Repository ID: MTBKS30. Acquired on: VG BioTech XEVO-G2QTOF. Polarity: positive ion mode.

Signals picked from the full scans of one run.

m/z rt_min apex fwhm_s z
188.957 8.97 2.2e2 5 -
112.518 8.97 2.2e2 4 -
142.124 8.97 3.1e2 2 -
128.104 8.97 1.3e2 4 -
110.020 8.97 2.1e2 4 -
163.032 8.97 1.3e2 1 -
158.113 8.98 1.5e2 3 -
182.956 9.00 1.3e2 3 -
153.126 9.00 1.2e2 6 -
297.239 9.01 2.6e2 4 -
148.061 9.01 1.3e2 7 -
456.688 9.01 2.8e2 1 -
225.188 9.01 2.1e2 5 -
111.528 9.01 1.3e2 4 -
113.100 9.02 1.7e2 6 -
163.037 9.02 2.6e2 1 -
147.931 9.02 1.8e2 5 -
110.021 9.02 1.5e2 1 -
186.985 9.03 2.1e2 2 -
142.118 9.03 2.0e2 5 -
195.992 9.03 1.9e2 5 -
90.505 9.03 5.3e2 8 -
297.245 9.04 1.5e2 2 -
255.237 9.04 1.3e2 1 -
110.017 9.04 1.3e2 2 -
160.096 9.04 1.5e2 1 -
158.961 9.05 2.7e2 5 -
457.187 9.05 2.2e2 2 -
113.015 9.05 2.2e2 4 -
478.281 9.05 1.7e2 1 -
190.955 9.05 1.6e2 2 -
113.103 9.05 1.4e2 1 -
141.982 9.05 2.3e2 4 -
148.060 9.05 1.7e2 1 -
279.232 9.06 2.0e2 3 -
149.926 9.06 1.4e2 2 -
176.093 9.06 1.4e2 4 -
140.990 9.06 1.3e2 2 -
223.983 9.06 2.8e2 2 -
281.246 9.06 2.6e2 2 -
297.239 9.06 2.4e2 3 -
112.519 9.06 2.3e2 3 -
456.686 9.06 1.6e2 1 -
140.995 9.06 1.7e2 6 -
111.521 9.07 4.0e2 3 -
91.501 9.07 2.2e2 2 -
156.986 9.07 1.6e2 2 -
99.513 9.07 1.4e2 1 -
284.329 9.07 4.5e2 2 -
111.517 9.08 1.9e2 2 -
478.297 9.08 6.7e2 1 -
479.293 9.08 2.1e2 4 -
106.088 9.08 1.2e2 1 -
142.122 9.09 3.5e2 5 -
110.018 9.09 2.1e2 1 -
227.203 9.09 1.5e2 3 -
381.078 9.09 1.2e2 6 -
139.986 9.09 3.9e2 4 -
149.929 9.09 1.5e2 4 -
186.984 9.09 3.2e2 1 -
158.003 9.09 1.9e2 3 -
337.270 9.09 1.6e2 2 -
90.501 9.10 2.0e2 4 -
158.116 9.10 1.7e2 3 -
190.957 9.10 1.4e2 2 -
281.242 9.10 1.3e2 4 -
297.244 9.11 1.8e2 6 -
284.332 9.11 3.1e2 5 1
186.985 9.12 2.3e2 2 -
114.016 9.12 1.3e2 3 -
112.514 9.12 1.2e2 2 -
165.982 9.12 2.0e2 4 -
113.018 9.13 2.0e2 1 -
521.349 9.13 5.8e2 3 -
158.001 9.14 2.1e2 4 -
478.282 9.14 1.6e2 3 -
457.190 9.14 1.3e2 2 -
186.977 9.17 3.1e2 4 -
223.984 9.17 2.4e2 3 -
279.231 9.17 2.4e2 15 -
293.211 9.17 1.4e2 4 -
113.016 9.18 2.3e2 2 -
190.955 9.18 1.6e2 4 -
553.270 9.18 3.0e2 2 -
149.019 9.18 1.3e2 3 -
281.251 9.18 1.3e2 6 -
112.518 9.18 2.2e2 8 -
200.203 9.18 1.9e2 3 -
284.909 9.18 1.9e2 5 -
128.106 9.18 1.8e2 5 -
497.310 9.18 1.8e2 3 -
279.237 9.19 1.5e2 4 -
255.229 9.19 1.8e2 3 -
109.519 9.19 1.4e2 1 -
94.046 9.19 1.3e2 4 -
91.499 9.20 1.8e2 1 -
91.505 9.20 1.4e2 2 -
223.994 9.20 1.4e2 3 -
184.984 9.21 6.7e2 19 -
335.255 9.21 1.8e2 5 -
156.992 9.21 1.8e2 6 -
497.302 9.21 1.8e2 2 -
113.101 9.21 1.5e2 9 -
241.214 9.21 1.2e2 3 -
139.988 9.21 4.1e2 7 -
163.039 9.21 2.3e2 5 -
225.172 9.21 1.4e2 2 -
148.060 9.22 1.5e2 5 -
113.016 9.22 2.9e2 1 -
158.002 9.22 1.6e2 2 -
110.019 9.23 2.9e2 2 -
451.159 9.23 1.3e2 3 -
213.185 9.23 1.5e2 3 -
182.960 9.23 1.4e2 3 -
186.982 9.24 2.2e2 2 -
113.021 9.24 1.5e2 2 -
255.235 9.24 1.3e2 2 -
224.162 9.25 6.8e2 1 -
149.929 9.25 1.9e2 4 -
140.993 9.25 2.2e2 4 -
227.198 9.25 1.7e2 2 -
158.958 9.26 1.8e2 3 -
131.532 9.26 1.9e2 9 -
163.034 9.27 2.0e2 2 -
158.006 9.27 1.9e2 2 -
94.046 9.27 1.6e2 3 -
297.241 9.27 1.5e2 3 -
110.022 9.27 1.4e2 2 -
141.984 9.28 1.9e2 4 -
113.101 9.28 1.5e2 2 -
190.957 9.28 2.2e2 2 -
128.106 9.29 1.9e2 1 -
149.932 9.29 1.5e2 3 -
148.058 9.29 1.4e2 1 -
90.503 9.29 2.2e2 2 -
158.000 9.29 2.2e2 3 -
153.124 9.29 1.8e2 2 -
165.984 9.30 1.2e2 4 -
130.049 9.31 2.3e2 4 -
112.517 9.31 1.9e2 8 -
225.168 9.31 1.9e2 4 -
451.156 9.32 1.8e2 6 1
225.196 9.32 1.6e2 4 -
281.249 9.32 1.2e2 4 -
297.237 9.34 1.4e2 3 -
158.004 9.35 2.1e2 3 -
223.986 9.35 1.8e2 3 -
326.377 9.35 3.4e2 4 1
149.929 9.35 1.9e2 1 -
188.956 9.35 1.7e2 6 -
182.961 9.35 1.4e2 4 -
151.031 9.35 1.4e2 3 -
157.999 9.35 1.4e2 5 -
113.017 9.35 2.8e2 3 -
142.123 9.35 2.6e2 2 -
141.980 9.36 1.5e2 4 -
520.347 9.36 1.4e2 5 -
91.502 9.37 2.0e2 2 -
140.998 9.37 1.7e2 5 -
451.164 9.37 1.5e2 1 -
326.374 9.39 2.9e2 3 -
255.233 9.39 2.7e2 6 -
184.986 9.39 6.6e2 6 -
223.993 9.39 1.9e2 2 -
188.959 9.39 1.5e2 3 -
158.003 9.39 1.4e2 5 -
90.503 9.40 2.1e2 1 -
225.168 9.40 1.9e2 3 -
281.249 9.40 1.4e2 1 -
91.505 9.41 2.0e2 2 -
225.165 9.41 1.9e2 3 -
113.019 9.41 3.0e2 2 -
163.038 9.41 2.1e2 3 -
158.960 9.41 1.8e2 5 -
188.955 9.41 1.7e2 1 -
156.991 9.41 2.9e2 1 -
158.116 9.42 1.5e2 4 -
451.154 9.42 1.3e2 1 -
128.103 9.42 2.0e2 1 -
225.193 9.42 1.7e2 2 -
195.993 9.42 1.7e2 2 -
188.960 9.43 1.6e2 1 -
114.016 9.43 1.2e2 4 -
142.122 9.43 3.5e2 4 -
281.243 9.43 1.8e2 1 -
186.984 9.44 2.7e2 5 -
131.533 9.44 1.4e2 3 -
113.098 9.44 1.3e2 2 -
223.991 9.45 2.2e2 2 -
160.093 9.45 1.3e2 4 -
195.989 9.45 1.3e2 5 -
453.144 9.45 1.2e2 1 -
279.231 9.46 2.3e2 7 -
101.071 9.46 1.4e2 3 -
226.180 9.46 1.3e2 4 -
195.997 9.46 1.5e2 4 -
113.101 9.46 1.3e2 5 -
297.240 9.47 1.3e2 2 -
186.981 9.47 3.2e2 2 1
130.050 9.47 1.5e2 6 -
